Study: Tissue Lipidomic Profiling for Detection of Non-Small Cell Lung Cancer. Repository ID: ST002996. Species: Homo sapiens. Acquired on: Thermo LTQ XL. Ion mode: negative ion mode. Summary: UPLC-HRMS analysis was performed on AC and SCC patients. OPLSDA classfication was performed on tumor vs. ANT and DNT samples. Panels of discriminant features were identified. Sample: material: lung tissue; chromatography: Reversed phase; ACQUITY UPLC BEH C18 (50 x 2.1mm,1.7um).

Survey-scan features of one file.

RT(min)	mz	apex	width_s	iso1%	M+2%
14.26	1002.754	2.1e5	11	65	-
14.26	886.655	1.5e5	8	36	-
14.26	221.046	6.0e4	37	-	-
14.28	678.641	5.2e5	9	47	-
14.28	652.626	1.8e5	7	40	-
14.28	926.723	1.1e5	14	51	-
14.28	1028.771	7.7e4	26	-	-
14.28	916.702	6.5e4	12	-	-
14.30	758.592	7.5e4	8	-	-
14.32	952.738	4.9e5	8	72	20
14.32	984.742	3.8e5	13	69	-
14.32	802.559	1.4e5	17	-	-
14.32	890.685	1.2e5	6	43	-
14.32	751.626	7.9e4	5	-	-
14.32	210.848	6.0e4	33	-	-
14.34	788.640	3.7e5	13	52	-
14.34	737.642	2.4e5	10	-	-
14.34	1033.748	1.4e5	12	99	-
14.34	211.062	6.9e4	79	-	-
14.34	799.674	6.8e4	19	-	-
14.36	187.025	8.8e4	57	-	-
14.36	855.668	7.7e4	9	-	-
14.36	182.861	7.4e4	45	-	-
14.36	184.062	6.4e4	56	-	-
14.36	750.545	6.2e4	13	-	-
14.36	109.998	5.5e4	14	-	-
14.38	174.955	7.5e5	171	-	-
14.38	887.724	7.3e5	9	60	20
14.38	648.629	5.8e5	8	50	-
14.38	978.753	3.1e5	12	57	25
14.38	838.696	1.6e5	10	74	-
14.38	854.669	8.2e4	9	-	-
14.38	955.710	7.7e4	10	-	-
14.38	160.014	7.1e4	120	-	-
14.38	1029.773	6.5e4	17	-	-
14.38	924.676	5.2e4	7	-	-
14.40	1009.749	4.0e5	9	73	40
14.40	134.893	3.5e5	48	-	-
14.40	738.665	2.5e5	10	53	-
14.40	983.733	1.9e5	8	-	-
